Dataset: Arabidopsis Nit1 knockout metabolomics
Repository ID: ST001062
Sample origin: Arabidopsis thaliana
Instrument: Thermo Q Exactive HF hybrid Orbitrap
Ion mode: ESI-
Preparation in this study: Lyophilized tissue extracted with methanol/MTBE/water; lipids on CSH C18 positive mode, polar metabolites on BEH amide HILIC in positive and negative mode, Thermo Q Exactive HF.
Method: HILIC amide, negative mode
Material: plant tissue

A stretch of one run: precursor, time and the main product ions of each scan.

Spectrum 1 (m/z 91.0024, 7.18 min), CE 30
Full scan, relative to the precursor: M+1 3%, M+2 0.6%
abundant, > 40 %: 54.9956 66.6045

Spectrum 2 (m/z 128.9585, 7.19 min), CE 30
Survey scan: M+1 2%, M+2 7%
abundant, > 40 %: 67.0176 94.3934

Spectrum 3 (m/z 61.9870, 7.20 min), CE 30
abundant, > 40 %: 61.9870

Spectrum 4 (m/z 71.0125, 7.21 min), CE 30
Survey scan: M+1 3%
abundant, > 40 %: 71.0125
low abundance, ≤ 10 %: 51.7486 53.0019 57.1363

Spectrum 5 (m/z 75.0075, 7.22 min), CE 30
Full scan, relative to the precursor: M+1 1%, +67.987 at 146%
abundant, > 40 %: 75.0075
low abundance, ≤ 10 %: 59.3563 69.6317 72.9918 73.4872

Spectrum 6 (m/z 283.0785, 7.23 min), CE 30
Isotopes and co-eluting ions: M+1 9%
abundant, > 40 %: 61.9870 151.0253
low abundance, ≤ 10 %: 112.9846

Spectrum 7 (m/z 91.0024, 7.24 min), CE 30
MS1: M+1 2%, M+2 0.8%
abundant, > 40 %: 61.2222 62.7389 63.9608 81.7327

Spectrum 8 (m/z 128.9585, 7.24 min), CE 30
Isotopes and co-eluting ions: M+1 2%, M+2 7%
abundant, > 40 %: 67.0175 79.6718 90.6210 93.6734 103.6123 104.1395 107.2879 123.2385

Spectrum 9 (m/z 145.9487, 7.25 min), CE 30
abundant, > 40 %: 61.9870
low abundance, ≤ 10 %: 53.3795 55.8641 72.4468 79.8002 90.3827 97.1624 105.5544 129.0278 144.2725

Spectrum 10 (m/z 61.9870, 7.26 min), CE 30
abundant, > 40 %: 61.9870

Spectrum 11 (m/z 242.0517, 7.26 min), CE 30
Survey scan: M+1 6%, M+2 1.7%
abundant, > 40 %: 61.9870

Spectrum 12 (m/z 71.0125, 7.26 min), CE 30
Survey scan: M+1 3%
abundant, > 40 %: 71.0126
low abundance, ≤ 10 %: 50.7881 51.5652 51.9261 53.0019 63.0678

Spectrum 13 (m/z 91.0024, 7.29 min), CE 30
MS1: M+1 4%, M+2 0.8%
abundant, > 40 %: 76.3970

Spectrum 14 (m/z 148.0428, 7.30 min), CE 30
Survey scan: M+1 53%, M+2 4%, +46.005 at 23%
abundant, > 40 %: 56.9992 60.9260 98.0675 148.0431

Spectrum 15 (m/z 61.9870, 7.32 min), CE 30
abundant, > 40 %: 61.9870

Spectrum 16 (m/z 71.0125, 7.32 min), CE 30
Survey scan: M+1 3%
abundant, > 40 %: 71.0126
low abundance, ≤ 10 %: 53.4483 55.0974 61.5649

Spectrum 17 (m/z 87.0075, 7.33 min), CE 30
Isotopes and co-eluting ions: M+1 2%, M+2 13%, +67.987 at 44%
abundant, > 40 %: 87.0076
low abundance, ≤ 10 %: 60.9444 67.0586 68.9977 72.9919

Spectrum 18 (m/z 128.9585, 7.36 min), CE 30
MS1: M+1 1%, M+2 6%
abundant, > 40 %: 57.0333 67.0176

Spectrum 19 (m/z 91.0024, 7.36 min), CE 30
abundant, > 40 %: 54.8740 61.0164 77.5492 79.8761 79.9042 89.2865

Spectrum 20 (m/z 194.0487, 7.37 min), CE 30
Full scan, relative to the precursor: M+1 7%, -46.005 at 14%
abundant, > 40 %: 194.0487
low abundance, ≤ 10 %: 79.9560

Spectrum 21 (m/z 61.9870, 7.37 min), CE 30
abundant, > 40 %: 61.9870

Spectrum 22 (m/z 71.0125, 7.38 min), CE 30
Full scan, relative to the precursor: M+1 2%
abundant, > 40 %: 71.0126
low abundance, ≤ 10 %: 56.7716

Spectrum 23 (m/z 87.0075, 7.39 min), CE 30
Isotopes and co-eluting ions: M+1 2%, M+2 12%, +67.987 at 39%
abundant, > 40 %: 87.0075
low abundance, ≤ 10 %: 59.0125 63.9461 70.9273 72.9916 73.9867

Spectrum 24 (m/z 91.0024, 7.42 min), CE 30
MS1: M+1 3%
abundant, > 40 %: 76.4521 77.6929 80.5653

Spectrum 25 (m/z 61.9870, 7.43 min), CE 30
abundant, > 40 %: 61.9870

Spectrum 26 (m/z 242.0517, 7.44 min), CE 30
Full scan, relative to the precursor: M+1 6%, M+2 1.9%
abundant, > 40 %: 61.9870

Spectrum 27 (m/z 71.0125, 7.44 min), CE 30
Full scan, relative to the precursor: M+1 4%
abundant, > 40 %: 71.0126
low abundance, ≤ 10 %: 51.2947 52.0069 52.2153 52.7571 55.7952 55.9089 56.1749 56.7976 56.8423 57.0270 58.7333 58.8665 61.7700 62.0443 63.1616 64.1513 66.5566 67.3064 68.0778

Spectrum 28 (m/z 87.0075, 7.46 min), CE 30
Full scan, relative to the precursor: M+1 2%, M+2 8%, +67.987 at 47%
abundant, > 40 %: 87.0075
low abundance, ≤ 10 %: 72.8777 72.9920

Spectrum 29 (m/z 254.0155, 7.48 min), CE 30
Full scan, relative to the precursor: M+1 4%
abundant, > 40 %: 61.9870

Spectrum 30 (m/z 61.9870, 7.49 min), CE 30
abundant, > 40 %: 61.9870

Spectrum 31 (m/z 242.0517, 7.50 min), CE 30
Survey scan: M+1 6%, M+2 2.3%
abundant, > 40 %: 61.9870

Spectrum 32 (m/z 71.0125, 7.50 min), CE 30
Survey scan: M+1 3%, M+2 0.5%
abundant, > 40 %: 71.0126
low abundance, ≤ 10 %: 60.6777

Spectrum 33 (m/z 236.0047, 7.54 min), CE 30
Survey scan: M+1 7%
abundant, > 40 %: 61.9871
less abundant, 10–40 %: 142.9979

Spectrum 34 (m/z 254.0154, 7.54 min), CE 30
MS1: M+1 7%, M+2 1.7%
abundant, > 40 %: 61.9870

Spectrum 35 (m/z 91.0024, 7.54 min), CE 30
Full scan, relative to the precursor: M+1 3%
abundant, > 40 %: 68.4293 76.2416 83.9557

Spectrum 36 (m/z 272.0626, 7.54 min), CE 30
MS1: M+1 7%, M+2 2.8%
abundant, > 40 %: 61.9870

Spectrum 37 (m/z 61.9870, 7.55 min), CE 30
abundant, > 40 %: 61.9870

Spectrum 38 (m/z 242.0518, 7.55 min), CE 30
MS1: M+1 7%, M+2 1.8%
abundant, > 40 %: 61.9871

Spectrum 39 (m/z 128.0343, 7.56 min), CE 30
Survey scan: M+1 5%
abundant, > 40 %: 128.0342
low abundance, ≤ 10 %: 82.0284

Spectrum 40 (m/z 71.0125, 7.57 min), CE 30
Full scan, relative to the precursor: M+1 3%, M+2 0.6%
abundant, > 40 %: 71.0126
low abundance, ≤ 10 %: 53.0021 53.7473
